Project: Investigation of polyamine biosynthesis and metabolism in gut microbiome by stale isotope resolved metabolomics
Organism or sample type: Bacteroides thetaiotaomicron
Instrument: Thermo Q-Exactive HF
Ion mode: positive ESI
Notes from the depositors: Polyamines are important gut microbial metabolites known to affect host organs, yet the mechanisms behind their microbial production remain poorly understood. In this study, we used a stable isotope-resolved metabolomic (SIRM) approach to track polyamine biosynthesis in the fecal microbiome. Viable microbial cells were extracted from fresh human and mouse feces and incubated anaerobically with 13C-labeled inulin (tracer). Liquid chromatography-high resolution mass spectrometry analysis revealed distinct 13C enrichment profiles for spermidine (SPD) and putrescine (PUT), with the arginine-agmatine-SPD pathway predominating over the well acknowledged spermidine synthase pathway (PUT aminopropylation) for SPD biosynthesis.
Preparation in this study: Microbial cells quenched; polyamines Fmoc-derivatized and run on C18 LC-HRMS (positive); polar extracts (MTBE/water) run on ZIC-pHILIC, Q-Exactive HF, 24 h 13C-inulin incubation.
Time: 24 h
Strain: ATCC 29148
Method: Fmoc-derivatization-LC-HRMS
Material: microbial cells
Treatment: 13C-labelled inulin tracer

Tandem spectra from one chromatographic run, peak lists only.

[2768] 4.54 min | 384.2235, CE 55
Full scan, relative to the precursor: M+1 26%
59.020:37 70.066:100 73.029:45 84.082:99 86.097:38 99.045:40 106.852:43 130.065:57 145.049:53 160.055:52 202.107:64 240.967:44 263.013:42 304.869:71

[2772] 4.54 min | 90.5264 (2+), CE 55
56.966:88 65.039:10 67.511:21 68.953:100 72.938:20 76.516:9 79.018:15 87.005:15 88.024:8 105.537:11 113.964:39 115.964:11 131.974:12 154.990:11

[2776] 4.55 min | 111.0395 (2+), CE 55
55.055:25 68.953:99 68.998:25 70.942:40 84.081:21 86.993:40 93.070:24 96.531:47 100.025:34 105.004:100 105.537:37 106.004:29 107.001:30 128.020:30

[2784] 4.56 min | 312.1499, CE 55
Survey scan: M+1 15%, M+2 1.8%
72.082:11 158.039:34 160.055:100 178.078:30 179.086:88 180.089:25 225.118:11 229.077:11 243.129:13 253.113:15 269.108:44 271.124:17 287.118:12 289.134:32

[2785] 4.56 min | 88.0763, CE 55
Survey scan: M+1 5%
70.066:1 77.914:1 88.076:100

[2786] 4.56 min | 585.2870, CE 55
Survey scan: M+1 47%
70.066:72 81.115:23 107.985:23 119.002:35 163.028:100 189.044:33 207.055:72 209.249:28 218.909:22 233.070:45 251.082:32 315.843:22 489.762:26 543.003:22

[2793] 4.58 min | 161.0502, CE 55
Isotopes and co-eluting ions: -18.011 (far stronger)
56.966:5 91.055:6 97.008:11 118.065:3 120.024:9 138.034:100 161.050:13

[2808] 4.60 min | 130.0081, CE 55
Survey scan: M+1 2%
60.987:6 78.998:27 88.113:3 97.008:100 102.013:3 120.024:25

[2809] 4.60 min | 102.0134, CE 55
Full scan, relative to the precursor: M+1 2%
60.987:11 78.998:32 97.008:100

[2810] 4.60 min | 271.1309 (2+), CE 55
70.066:29 86.097:22 155.900:36 158.039:37 160.055:100 163.028:24 183.071:16 207.054:30 211.145:16 233.070:31 269.108:36 277.096:15 285.112:17 289.134:15

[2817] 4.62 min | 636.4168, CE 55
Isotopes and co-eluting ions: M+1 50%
50.013:16 61.989:17 70.066:62 71.096:20 74.072:17 74.946:19 87.045:16 89.060:100 245.829:17 298.955:21 304.871:23 593.333:22

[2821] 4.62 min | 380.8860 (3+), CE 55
81.071:69 84.081:59 99.045:78 102.092:45 120.081:40 123.117:74 145.050:100 159.065:48 179.086:51 180.089:35 194.966:37 202.108:95 216.124:35 248.977:33

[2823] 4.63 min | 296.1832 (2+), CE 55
56.966:16 70.066:18 73.029:34 81.071:16 84.960:100 89.060:23 93.070:18 102.971:34 120.081:19 136.076:17 145.050:16 151.087:15 303.124:15 304.126:16

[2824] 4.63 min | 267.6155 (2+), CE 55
56.966:47 70.066:100 72.082:77 73.029:35 84.045:30 121.065:25 136.062:29 138.034:45 138.057:44 154.908:29 160.052:61 193.134:35 301.086:94 319.097:50

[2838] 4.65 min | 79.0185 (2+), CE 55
56.966:51 60.987:4 67.511:8 76.516:8 79.019:5 85.521:7 95.050:6 97.008:100 120.024:14

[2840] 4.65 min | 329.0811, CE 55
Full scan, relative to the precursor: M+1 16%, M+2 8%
56.966:8 84.960:22 154.018:16 169.005:6 172.028:14 177.022:14 195.033:6 231.070:6 246.081:6 283.076:9 284.155:7 301.086:100 319.097:41 324.102:14

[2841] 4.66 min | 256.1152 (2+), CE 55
69.071:15 70.066:21 72.082:13 86.097:16 93.070:15 97.008:22 125.003:19 130.123:22 143.073:15 144.081:17 154.066:15 182.060:14 207.059:16 232.922:100

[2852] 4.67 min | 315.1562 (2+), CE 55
70.066:100 86.097:39 161.065:26 163.028:68 176.086:45 189.044:38 202.065:45 203.467:30 207.054:61 233.070:55 251.080:28 273.139:28 277.096:25 291.150:27

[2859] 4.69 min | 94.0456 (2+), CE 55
55.055:12 67.055:31 82.477:12 91.002:56 91.055:18 92.000:21 104.908:13 121.958:58 123.955:21 130.958:58 132.955:21 139.968:12 148.969:100 150.966:25

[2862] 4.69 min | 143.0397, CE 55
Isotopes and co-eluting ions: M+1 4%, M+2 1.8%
52.058:10 61.082:10 65.928:9 65.986:9 66.069:12 78.998:31 84.960:14 97.008:97 102.014:11 107.134:10 113.096:9 120.024:100 135.177:9 138.034:43

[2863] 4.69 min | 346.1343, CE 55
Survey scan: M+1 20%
130.065:6 158.040:6 159.047:19 160.055:84 164.050:9 183.071:6 214.053:5 259.102:28 277.113:75 295.124:16 305.108:42 323.118:100 324.122:6 346.134:10

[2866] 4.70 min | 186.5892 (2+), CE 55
56.966:100 70.066:35 83.086:20 86.097:80 88.022:43 97.008:36 121.008:22 139.018:30 144.048:56 152.065:33 161.070:38 163.573:23 165.139:75 181.065:78

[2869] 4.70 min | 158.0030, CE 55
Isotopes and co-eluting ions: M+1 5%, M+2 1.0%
60.987:3 78.998:34 97.008:100 106.992:41 120.024:8 125.003:57 130.008:4 148.019:4

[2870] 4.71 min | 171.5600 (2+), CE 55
56.966:31 72.045:35 78.998:20 89.072:19 91.055:27 97.008:74 120.024:24 129.052:15 130.008:15 138.057:39 143.073:17 144.081:100 160.052:23 169.058:15

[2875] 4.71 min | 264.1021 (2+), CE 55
56.966:27 70.066:54 91.055:30 120.081:74 138.057:18 160.052:27 169.057:19 177.023:16 199.063:23 206.084:96 207.092:18 247.087:55 301.086:100 319.097:39

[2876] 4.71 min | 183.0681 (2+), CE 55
56.966:51 70.066:32 91.055:37 124.042:17 129.052:28 130.065:13 138.057:82 149.565:13 154.074:14 154.908:37 160.052:100 160.554:17 169.057:35 171.560:21

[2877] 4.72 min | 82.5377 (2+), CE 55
55.055:11 56.966:66 62.025:8 67.511:12 71.030:100 71.530:8 72.029:10 76.516:7 80.035:35 80.932:5 82.538:27 100.025:20 118.035:7 121.958:6

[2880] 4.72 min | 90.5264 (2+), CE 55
56.964:10 56.966:61 59.409:11 63.338:10 65.039:22 65.891:10 65.940:13 67.511:17 68.953:100 74.323:10 87.005:14 113.964:35 138.715:10 158.397:10

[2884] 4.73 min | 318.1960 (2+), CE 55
58.042:16 70.066:27 73.029:36 86.097:14 89.060:55 120.081:19 123.117:16 130.065:100 132.081:12 133.086:13 145.050:17 148.019:13 170.061:21 202.108:23

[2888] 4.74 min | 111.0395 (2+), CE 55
55.055:23 68.953:61 68.998:30 69.071:21 70.943:44 86.993:24 96.531:78 100.025:49 105.004:100 105.537:65 106.005:46 107.001:28 107.026:24 204.368:44
